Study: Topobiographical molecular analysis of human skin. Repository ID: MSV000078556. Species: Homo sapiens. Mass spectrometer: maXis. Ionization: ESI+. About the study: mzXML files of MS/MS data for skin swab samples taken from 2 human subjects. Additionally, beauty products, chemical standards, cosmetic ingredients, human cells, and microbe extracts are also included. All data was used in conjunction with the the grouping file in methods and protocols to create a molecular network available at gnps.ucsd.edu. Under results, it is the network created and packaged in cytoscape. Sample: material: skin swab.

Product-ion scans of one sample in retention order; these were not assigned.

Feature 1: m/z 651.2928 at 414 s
337.104 100.0
338.107 28.0
173.152 20.8
231.195 8.2
365.136 7.9
115.111 6.5
339.111 4.8
291.217 4.1
649.210 3.4
213.146 3.1
337.208 3.1
367.254 3.0
311.823 2.9
358.317 2.8
593.272 2.7
416.331 2.6
533.213 2.6
165.087 2.5
249.218 2.5
366.134 2.5
639.903 2.5
149.094 2.4
173.190 2.4
526.012 2.4
649.393 2.4
215.028 2.3
262.031 2.3
309.231 2.3

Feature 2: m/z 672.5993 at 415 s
173.153 100.0
231.196 65.5
655.500 54.9
115.111 41.6
656.497 26.6
289.238 25.0
233.175 15.9
347.277 14.6
232.197 12.8
174.157 12.3
405.324 9.7
117.088 9.3
291.219 8.6
163.074 8.5
355.275 8.5
348.288 7.5
175.131 7.2
251.186 7.2
349.248 6.5
307.243 6.4
483.368 6.4
217.179 5.4
463.354 5.3
159.137 5.1
367.268 4.6
250.209 4.4
315.119 4.4
290.242 4.3

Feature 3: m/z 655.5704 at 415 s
173.154 100.0
231.194 47.4
338.105 41.2
115.111 38.7
641.484 37.2
337.101 27.4
174.155 20.3
365.132 17.8
265.181 15.6
233.169 14.7
117.091 12.2
175.131 12.0
642.487 12.0
289.237 11.8
459.272 11.8
159.137 10.9
290.239 9.1
309.225 8.9
232.203 8.5
177.111 8.2
163.108 7.1
307.244 7.1
309.682 7.1
339.115 7.1
221.138 6.9
315.285 6.9
263.170 6.5
189.157 6.2

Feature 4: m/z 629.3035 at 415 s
105.031 100.0
261.109 96.9
167.127 84.4
409.124 84.4
369.914 81.3
339.223 75.0
384.272 75.0
338.105 71.9
359.224 71.9
421.343 71.9
184.988 68.7
267.212 68.7
276.872 68.7
371.280 68.7
397.352 68.7
591.433 68.7
144.869 65.6
217.091 65.6
231.210 65.6
258.074 65.6
279.183 65.6
324.794 65.6
502.108 65.6
249.146 62.5
303.201 62.5
369.130 62.5
440.351 62.5
485.255 62.5

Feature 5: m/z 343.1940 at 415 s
163.075 100.0
105.033 63.7
164.081 12.4
324.360 9.7
340.755 7.2
269.263 6.1
225.069 5.9
341.347 5.9
325.271 4.9
211.168 4.6
340.722 4.6
322.145 4.4
125.098 4.2
279.957 4.2
283.173 4.2
325.365 4.2
295.038 4.0
315.174 4.0
319.101 4.0
106.032 3.6
341.201 3.2

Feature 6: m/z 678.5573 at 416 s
365.136 100.0
337.104 55.0
366.139 18.4
338.107 13.6
367.140 4.6
518.434 3.7
676.533 3.6
675.535 3.2
675.383 2.8
174.151 2.5
563.382 2.4
171.103 2.3
457.427 2.3
578.365 2.3
254.186 2.1
387.251 2.1
659.458 2.1
311.220 2.0
388.258 2.0
505.328 2.0
593.006 2.0

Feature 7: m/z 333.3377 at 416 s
149.059 100.0
151.095 20.8
150.062 13.6
105.033 9.9
133.085 3.9
106.036 2.1
210.885 2.1

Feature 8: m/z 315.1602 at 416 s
149.059 100.0
105.033 28.2
150.064 19.1
106.037 6.6
233.189 5.9
294.028 5.6
312.276 5.6
211.070 5.3
75.951 4.8
107.042 4.8
290.999 4.8
296.262 4.8
313.256 4.8

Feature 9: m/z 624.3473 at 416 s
163.076 100.0
105.033 29.4
164.077 16.5
221.118 14.2
428.356 13.7
337.108 12.7
338.106 9.9
428.178 9.4
427.164 8.9
445.360 8.1
255.231 7.6
311.255 7.6
165.083 7.1
136.120 6.8
620.330 6.8
622.451 6.8
409.337 6.6
622.788 6.6
145.104 6.3
151.148 6.3
577.160 6.3
135.041 6.1
149.984 6.1
293.211 6.1
621.455 6.1
266.835 5.8
355.245 5.8
397.217 5.8

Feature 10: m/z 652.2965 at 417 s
337.104 100.0
173.155 20.1
365.140 18.6
338.107 18.4
231.193 17.4
289.235 9.7
115.111 8.0
117.093 5.0
425.312 4.5
339.108 4.2
193.132 4.1
336.854 3.3
239.070 3.2
106.036 3.1
366.139 3.1
650.346 3.1
159.140 2.9
233.185 2.9
412.026 2.9
581.918 2.9
311.142 2.8
430.106 2.8
157.103 2.7
232.197 2.7
291.195 2.7
433.904 2.7
564.634 2.7
641.845 2.7

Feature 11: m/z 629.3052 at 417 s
163.075 100.0
311.249 65.5
446.367 63.7
105.035 50.9
133.087 50.9
269.162 50.9
337.097 50.9
476.189 50.9
507.205 49.1
625.913 49.1
168.105 47.3
187.112 47.3
409.121 45.5
141.113 43.7
223.126 43.7
250.057 43.7
267.199 43.7
586.965 43.7
329.119 41.8
427.327 41.8
285.117 40.0
386.247 40.0
509.733 40.0
209.070 38.2
267.158 38.2
341.130 38.2
383.287 38.2
417.066 38.2

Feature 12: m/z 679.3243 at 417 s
365.136 100.0
677.481 74.8
337.102 59.8
366.139 26.4
338.107 10.3
367.142 3.3
435.325 3.0
518.438 3.0
141.112 2.9
525.310 2.8
257.149 2.7
574.827 2.7
184.070 2.6
353.183 2.6
454.311 2.6
489.004 2.6
261.217 2.5
374.309 2.5
560.875 2.5
677.792 2.5
333.197 2.4
499.292 2.3
653.356 2.3
163.075 2.2
251.137 2.2
565.291 2.2
568.315 2.2
232.230 2.1

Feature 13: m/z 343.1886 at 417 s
163.074 100.0
105.034 34.0
164.079 15.6
136.113 5.9
261.103 5.7
298.089 5.7
149.026 5.5
307.269 5.1
279.153 4.9
324.877 4.9
307.192 4.7
341.265 4.7
263.059 4.5
264.884 4.5
111.116 4.3
133.103 4.3
142.024 4.3
106.034 4.0
123.043 4.0
165.069 4.0
233.232 4.0
324.367 4.0
325.264 4.0
168.975 3.8
274.265 3.8

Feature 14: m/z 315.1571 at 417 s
149.059 100.0
105.033 39.5
150.061 21.8
163.083 5.9
173.106 5.9
151.062 5.6
149.029 5.1
261.143 5.1

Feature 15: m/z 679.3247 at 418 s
365.135 100.0
337.105 63.7
366.139 31.2
677.480 28.1
338.110 13.2
367.141 4.6
109.100 4.2
213.128 3.0
289.241 2.9
365.024 2.9
487.246 2.8
127.116 2.6
303.136 2.4
507.361 2.4
101.094 2.3
395.986 2.3
494.406 2.3
332.207 2.2
334.166 2.2
371.231 2.2
407.245 2.2
338.032 2.1
354.107 2.1
498.391 2.1
650.138 2.1
676.290 2.1
102.076 2.0
105.036 2.0

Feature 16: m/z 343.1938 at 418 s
163.075 100.0
105.033 29.2
164.078 18.1
324.360 7.7
106.032 6.3
311.192 6.0
187.028 5.5
278.084 5.5
305.236 5.5
165.095 5.3
341.320 5.3
248.165 5.1
211.168 4.8
331.044 4.8
94.120 4.6
240.239 4.6
323.216 4.6

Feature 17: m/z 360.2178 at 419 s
163.075 100.0
105.032 19.3
164.079 11.8
106.037 3.7
251.042 3.6
318.175 2.5
325.201 2.3
231.126 2.2
190.165 2.0
353.213 2.0

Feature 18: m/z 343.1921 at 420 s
163.075 100.0
105.034 53.3
164.079 20.8
209.070 7.2
240.239 7.2
104.946 6.4
141.106 6.2
199.098 6.2
135.113 5.9
187.025 5.9
340.308 5.6
104.054 5.4
91.055 5.1
259.149 5.1
308.298 5.1
339.164 5.1
106.037 4.9
165.087 4.9
237.051 4.9

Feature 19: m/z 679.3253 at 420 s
365.136 100.0
337.104 55.5
366.139 17.2
338.108 10.2
677.475 7.2
367.139 4.7
677.407 4.2
493.383 4.1
675.979 2.9
146.097 2.8
253.135 2.7
675.496 2.7
307.276 2.6
547.266 2.6
415.844 2.4
676.463 2.4
112.995 2.3
221.135 2.3
344.169 2.3
423.285 2.3
624.501 2.3
163.154 2.2
175.134 2.2
335.192 2.2
397.265 2.2
163.083 2.1
309.188 2.1
324.923 2.1

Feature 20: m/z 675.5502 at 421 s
365.136 100.0
337.104 56.8
366.137 11.4
338.108 9.8
133.083 5.0
184.071 4.3
131.072 3.8
177.110 3.5
343.157 3.2
360.179 3.1
348.120 2.7
349.245 2.5
294.189 2.3
335.220 2.3
418.232 2.3
424.222 2.3
137.131 2.2
146.092 2.2
331.102 2.2
332.065 2.2
215.144 2.1
227.093 2.1
332.143 2.1
672.856 2.1
261.118 2.0
571.224 2.0
659.484 2.0
667.981 2.0

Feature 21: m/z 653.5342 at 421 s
337.104 100.0
338.108 19.0
133.086 4.9
377.221 2.3

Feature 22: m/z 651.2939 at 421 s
337.104 100.0
338.104 23.5
645.448 7.1
339.106 5.2
644.947 4.9
177.112 4.5
329.305 3.7
340.058 3.6
133.092 3.1
371.802 3.1
168.061 3.0
362.734 3.0
413.722 2.9
131.074 2.8
144.073 2.8
369.123 2.8
502.367 2.8
547.337 2.7
252.165 2.6
118.096 2.4
199.124 2.4
209.101 2.4
265.158 2.4
338.191 2.4
342.258 2.4
457.253 2.4
468.369 2.4
546.829 2.4

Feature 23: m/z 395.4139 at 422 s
195.122 100.0
377.326 100.0
378.330 36.7
145.100 34.2
177.111 18.5
333.302 17.8
111.114 17.4
271.266 16.7
147.115 16.4
196.128 16.0
215.180 14.9
133.087 14.5
157.100 14.5
159.116 14.5
151.095 13.8
198.154 12.0
161.129 11.6
256.215 11.3
315.293 10.5
213.158 10.2
379.325 10.2
131.088 9.8
265.249 9.8
91.055 9.5
303.188 9.5
309.039 9.5
334.308 9.5
127.152 9.1

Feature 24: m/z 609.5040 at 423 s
395.371 100.0
396.374 72.5
600.917 54.2
601.415 52.8
163.076 52.1
177.113 45.1
133.087 33.8
603.414 33.1
221.115 31.7
503.817 22.5
168.107 21.1
531.395 21.1
195.113 20.4
362.250 19.0
105.033 18.3
111.118 18.3
222.116 18.3
124.079 17.6
283.241 17.6
314.744 17.6
418.452 17.6
146.107 16.9
343.153 16.9
349.758 16.9
559.337 16.9
165.080 16.2
576.225 16.2
134.089 15.5

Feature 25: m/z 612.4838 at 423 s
609.942 100.0
609.437 96.7
395.368 54.0
610.439 52.1
337.104 39.4
601.425 36.2
333.200 22.1
396.372 21.1
133.084 14.1
332.697 14.1
531.386 13.1
610.741 13.1
124.082 12.7
286.711 12.7
604.908 12.7
193.121 12.2
265.156 12.2
607.317 12.2
121.101 11.7
213.172 11.7
372.289 11.7
164.082 11.3
191.173 11.3
241.122 11.3
286.287 11.3
397.380 11.3
461.271 11.3
592.663 11.3

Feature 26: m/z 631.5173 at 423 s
629.237 100.0
507.203 25.7
409.128 24.6
261.107 20.3
262.114 14.3
410.123 11.6
508.205 7.9
243.101 6.9
386.407 6.6
385.155 6.4
287.094 5.8
629.508 5.8
334.712 5.6
509.223 5.1
589.859 4.9
486.322 4.7
614.471 4.7
487.274 4.5
629.404 4.5
189.014 4.3
227.186 4.3
368.379 4.3
616.869 4.3
175.103 4.1
275.152 4.1
444.355 4.1
490.756 4.1
581.185 4.1

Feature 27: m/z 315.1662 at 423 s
149.059 100.0
105.032 30.1
150.061 26.1
199.096 8.0
202.081 8.0
147.115 6.5
151.062 6.5
160.990 6.5
247.167 6.5
212.902 6.2
265.162 6.2
277.283 6.2
175.082 6.0
184.106 5.7
112.970 5.4
120.996 5.4
263.165 5.4
177.009 4.8
229.031 4.8

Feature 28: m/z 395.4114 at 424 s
195.123 100.0
377.324 89.8
145.101 46.2
159.117 40.4
129.070 37.8
105.071 35.9
147.118 35.9
173.135 33.3
133.103 28.2
255.209 26.3
289.287 25.6
133.084 24.4
165.161 24.4
301.283 23.7
157.104 23.1
329.322 22.4
117.070 21.8
119.087 19.2
130.081 16.7
146.104 16.7
148.122 16.7
378.327 16.7
210.253 16.0
95.084 15.4
107.085 15.4
134.116 15.4
183.212 15.4
109.067 14.7

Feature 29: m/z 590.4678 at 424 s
587.928 100.0
587.422 63.8
588.428 63.5
581.896 26.6
133.085 24.8
578.915 23.0
251.123 16.0
579.905 15.2
579.418 14.2
581.390 13.1
587.363 13.1
565.357 11.3
117.093 11.0
102.066 10.3
340.220 10.3
267.157 9.9
588.218 9.9
289.171 9.6
541.301 9.6
230.163 8.9
256.184 8.9
330.242 8.9
486.370 8.9
587.852 8.9
243.123 8.5
330.298 8.5
265.159 8.2
286.213 8.2

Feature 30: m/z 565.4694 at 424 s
556.899 100.0
559.372 58.2
557.898 50.7
557.397 48.0
559.880 43.8
563.361 35.6
325.205 26.0
365.129 25.3
133.084 24.0
525.279 24.0
261.131 21.2
283.733 19.9
289.167 19.9
115.110 19.2
462.309 19.2
558.895 19.2
305.765 17.8
333.201 17.8
493.110 17.8
498.489 17.8
558.403 17.8
562.345 17.8
101.056 17.1
102.066 17.1
124.082 17.1
199.118 17.1
212.102 17.1
235.081 17.1

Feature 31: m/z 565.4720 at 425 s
556.898 100.0
557.399 64.2
559.384 49.7
557.902 41.9
177.113 38.0
133.085 26.3
558.405 26.3
559.879 24.6
329.310 21.2
251.129 19.0
289.159 17.3
111.074 16.8
300.242 15.6
111.116 15.1
443.318 15.1
207.139 14.5
232.130 14.5
365.133 14.5
418.980 14.5
519.017 14.5
254.212 14.0
395.238 14.0
551.313 14.0
562.840 14.0
209.116 13.4
374.261 13.4
510.734 13.4
560.380 13.4

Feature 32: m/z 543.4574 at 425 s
535.390 100.0
534.878 80.1
337.100 64.3
538.360 47.6
537.862 39.7
102.066 35.7
333.191 33.3
535.886 30.9
177.116 28.6
133.083 27.0
537.361 26.2
231.147 25.4
331.700 23.0
243.157 22.2
306.144 21.4
439.238 21.4
109.100 20.6
144.080 20.6
541.366 20.6
125.131 19.8
251.121 19.8
328.254 19.0
414.758 19.0
265.962 18.2
384.241 18.2
134.084 17.5
188.103 17.5
197.223 17.5

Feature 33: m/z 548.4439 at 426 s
545.876 100.0
546.375 55.4
546.879 31.6
537.364 25.7
537.859 18.7
337.104 17.5
177.114 10.1
439.255 8.0
525.293 8.0
538.373 8.0
285.277 7.8
338.104 7.6
133.085 7.2
439.763 7.0
319.225 6.2
175.134 5.7
188.100 5.5
374.779 5.5
243.137 5.3
495.435 5.3
545.347 5.3
165.082 5.1
232.191 5.1
254.148 5.1
529.066 5.1
544.909 5.1
198.227 4.9
265.178 4.9

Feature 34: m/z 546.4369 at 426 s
543.900 100.0
543.397 78.5
544.398 35.3
535.387 26.1
537.866 23.5
133.084 20.7
337.105 16.9
538.365 16.1
535.885 15.4
537.361 14.6
544.898 14.6
534.881 14.1
481.257 10.5
536.897 9.5
365.135 9.2
134.093 8.9
526.406 8.4
543.969 8.2
538.511 7.9
166.090 7.7
330.759 7.7
439.738 7.7
102.069 7.4
371.785 7.4
384.241 7.4
440.322 7.4
543.116 7.4
121.068 6.9

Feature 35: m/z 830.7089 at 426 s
157.122 100.0
215.164 89.5
273.208 64.9
298.745 56.2
713.026 54.4
173.157 47.4
299.237 47.4
439.263 47.4
367.201 45.6
348.276 43.8
97.059 42.1
117.066 42.1
813.596 42.1
332.254 40.3
487.308 40.3
337.094 38.6
710.814 38.6
737.953 38.6
225.123 36.8
501.076 36.8
530.330 36.8
652.615 36.8
151.150 35.1
163.080 35.1
216.166 35.1
455.257 35.1
500.039 35.1
571.187 35.1

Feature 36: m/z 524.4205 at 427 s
521.885 100.0
521.385 89.6
513.371 61.2
512.870 48.9
522.386 40.1
513.873 30.6
515.851 28.0
515.348 25.7
133.086 19.5
221.142 15.3
377.216 14.0
329.303 12.7
522.875 12.7
285.276 12.1
327.755 11.7
522.216 11.7
210.118 10.4
505.366 10.4
521.216 9.8
102.066 9.4
295.104 9.4
296.198 9.4
124.090 8.8
219.120 8.8
372.297 8.5
491.356 8.5

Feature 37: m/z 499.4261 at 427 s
490.860 100.0
493.334 63.0
491.363 58.0
493.847 46.1
491.862 29.9
392.749 24.0
395.226 19.5
492.364 15.4
133.087 14.9
384.229 11.1
134.089 9.6
295.175 9.1
329.312 8.6
131.072 8.4
199.128 8.1
479.824 7.6
373.295 7.3
395.717 7.3
239.064 7.1
243.147 6.8
168.126 6.6
264.952 6.6
266.167 6.6
383.750 6.6
384.746 6.6
460.268 6.6
496.440 6.6
328.260 6.3

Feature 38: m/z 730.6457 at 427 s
713.543 100.0
231.196 94.1
289.239 87.2
173.153 50.0
386.394 48.0
291.213 39.2
115.112 33.3
714.550 33.3
175.135 30.4
287.178 29.4
205.104 26.5
233.158 25.5
368.390 25.5
175.118 23.5
416.108 23.5
133.108 22.5
416.056 22.5
507.393 22.5
508.392 22.5
556.542 22.5
307.252 21.6
376.216 21.6
183.117 20.6
329.159 20.6
428.311 20.6
434.081 20.6
441.232 20.6
160.990 19.6

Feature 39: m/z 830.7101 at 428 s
157.121 100.0
215.164 65.1
233.177 56.2
273.210 55.0
291.215 41.6
813.583 38.2
582.446 34.8
173.153 31.4
117.088 30.3
298.733 29.2
770.135 29.2
744.785 28.1
158.125 27.0
175.139 27.0
188.109 27.0
216.161 27.0
566.034 27.0
573.303 27.0
818.686 27.0
95.122 25.8
129.069 25.8
247.197 25.8
511.310 25.8
824.493 25.8
279.230 24.7
360.228 24.7
572.589 24.7
690.051 24.7

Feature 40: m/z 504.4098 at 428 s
501.848 100.0
493.335 55.6
502.350 55.6
493.842 41.0
502.854 37.7
177.115 12.9
265.164 10.5
501.376 10.5
494.843 10.0
406.248 8.5
298.677 8.3
337.099 7.6
329.303 6.8
330.236 6.3
166.082 5.9
276.152 5.9
337.680 5.9
449.814 5.9
188.106 5.7
199.127 5.7
219.038 5.7
494.344 5.7
179.127 5.4
352.246 5.4
395.223 5.4
399.734 5.4
495.847 5.4
205.142 5.2

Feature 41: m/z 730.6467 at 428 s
173.153 100.0
231.196 58.9
713.540 53.4
115.112 40.1
289.234 38.3
232.200 26.9
117.092 23.8
714.546 23.5
367.263 21.6
347.281 19.8
233.177 17.3
425.303 14.5
307.247 13.9
727.997 11.7
386.400 11.4
247.187 11.1
291.210 11.1
217.179 10.8
349.256 10.5
715.575 10.2
387.398 9.9
175.132 8.6
419.244 8.6
249.210 8.3
109.098 8.0
165.128 8.0
168.113 8.0
166.044 7.7

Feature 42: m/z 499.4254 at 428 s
490.858 100.0
491.359 62.6
493.333 55.6
493.844 33.7
491.868 30.6
133.084 25.0
177.110 15.7
395.216 15.2
377.213 14.6
395.725 14.6
384.240 12.1
371.787 11.8
482.340 10.4
491.950 10.1
494.330 9.8
469.428 9.5
493.923 9.3
144.076 8.4
298.168 8.4
362.230 8.4
166.098 8.1
201.959 8.1
107.089 7.9
494.854 7.6
141.158 7.3
253.148 7.3
482.845 7.3
494.038 7.3

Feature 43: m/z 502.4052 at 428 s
490.856 100.0
493.334 92.2
499.372 80.4
499.872 75.1
491.360 53.9
493.839 50.6
491.860 49.8
133.086 35.5
500.372 35.1
221.137 22.9
131.068 20.0
377.218 20.0
384.228 19.6
210.113 18.0
494.838 16.7
492.356 15.9
482.846 15.1
177.109 14.7
492.852 13.1
166.085 12.2
320.235 12.2
479.771 12.2
492.404 12.2
395.227 11.8
232.127 11.0
400.076 11.0
276.149 10.6
446.821 10.6

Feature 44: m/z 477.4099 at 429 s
468.845 100.0
469.347 66.3
471.321 55.6
469.847 40.6
133.086 19.1
471.826 17.3
362.226 14.4
373.212 14.4
124.079 10.7
285.276 9.4
371.244 9.2
370.733 8.8
470.344 8.4
199.125 8.2
317.700 7.2
371.729 6.8
166.094 6.6
111.070 5.3
465.907 5.3
125.131 5.1
232.149 5.1
265.163 5.1
317.208 5.1
177.116 4.9
286.213 4.9
374.279 4.9
377.216 4.9

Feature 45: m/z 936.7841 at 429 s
285.289 100.0
798.857 75.6
97.102 68.3
920.658 68.3
919.653 65.9
162.986 63.4
247.145 63.4
391.233 63.4
184.154 61.0
723.528 61.0
790.355 61.0
191.038 58.5
177.105 56.1
265.992 56.1
716.385 56.1
911.389 56.1
193.118 53.6
579.307 53.6
701.299 53.6
918.461 53.6
183.114 51.2
221.085 51.2
365.245 51.2
371.231 51.2
133.089 48.8
221.132 48.8
309.154 48.8
485.309 48.8

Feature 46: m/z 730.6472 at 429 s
173.153 100.0
231.194 62.8
713.544 42.9
289.236 39.8
115.111 22.1
347.280 19.1
714.546 17.1
233.176 13.8
175.134 11.2
174.158 10.2
290.243 9.7
349.258 8.8
159.134 7.9
405.323 7.1
367.269 6.5
232.200 5.9
291.216 5.5
463.358 5.1
116.115 5.0
117.089 5.0
115.074 4.9
365.134 4.8
338.101 4.6
386.399 4.4
249.207 4.3
581.422 3.9
227.137 3.8
331.262 3.8

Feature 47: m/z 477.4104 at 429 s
468.844 100.0
469.349 54.0
471.322 53.8
469.850 19.3
471.825 18.3
370.737 14.6
362.723 11.6
166.087 11.1
330.244 10.8
133.090 10.6
188.107 10.6
460.840 10.6
470.339 9.5
276.155 9.3
349.778 9.3
177.111 8.8
333.188 8.5
350.185 8.3
230.159 8.0
144.078 7.3
443.184 7.3
465.743 7.0
319.247 6.8
371.252 6.8
382.232 6.8
232.130 6.5
241.137 6.5
337.100 6.5

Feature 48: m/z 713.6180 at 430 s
173.153 100.0
231.196 60.7
115.111 47.6
174.154 18.1
289.237 15.8
233.173 14.6
232.200 13.0
117.091 10.4
349.254 9.6
175.132 9.5
290.236 9.5
159.138 6.2
249.204 5.9
367.277 5.4
395.371 5.3
425.315 5.3
405.316 5.1
347.275 5.0
101.094 4.5
247.198 4.2
309.229 4.2
457.286 4.2
214.157 4.1
291.217 4.1
474.360 4.1
99.077 3.9
196.779 3.9
115.076 3.8

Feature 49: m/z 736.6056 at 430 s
732.570 100.0
733.579 66.7
505.333 62.9
563.377 53.0
715.521 43.2
385.257 35.8
595.769 35.8
733.630 33.3
448.286 32.1
115.113 30.9
282.007 30.9
399.280 30.9
576.329 30.9
196.141 29.6
209.050 29.6
270.191 29.6
389.254 29.6
522.806 29.6
734.724 29.6

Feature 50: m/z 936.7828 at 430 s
347.260 100.0
727.517 100.0
887.135 97.1
640.647 85.7
236.149 77.2
385.162 77.2
700.351 77.2
166.080 74.3
492.589 74.3
814.827 74.3
129.103 71.4
358.166 71.4
666.969 71.4
741.781 68.6
733.713 65.7
813.857 65.7
167.078 62.9
425.246 62.9
900.878 62.9
916.437 62.9
918.129 62.9
934.375 62.9
303.925 60.0
522.170 60.0
934.874 60.0
332.149 57.2
558.697 57.2
821.019 57.2

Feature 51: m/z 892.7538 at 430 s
875.633 100.0
876.628 49.5
133.085 38.5
329.307 32.1
221.138 26.6
892.764 24.8
397.245 22.0
561.779 22.0
743.558 22.0
177.110 20.2
576.368 20.2
792.027 20.2
832.693 20.2
876.831 20.2
106.081 19.3
189.119 19.3
280.950 19.3
285.282 19.3
579.111 19.3
679.408 19.3
681.527 19.3
745.582 19.3
143.089 18.3
205.136 18.3
309.187 18.3
604.947 18.3
614.170 18.3
683.366 18.3
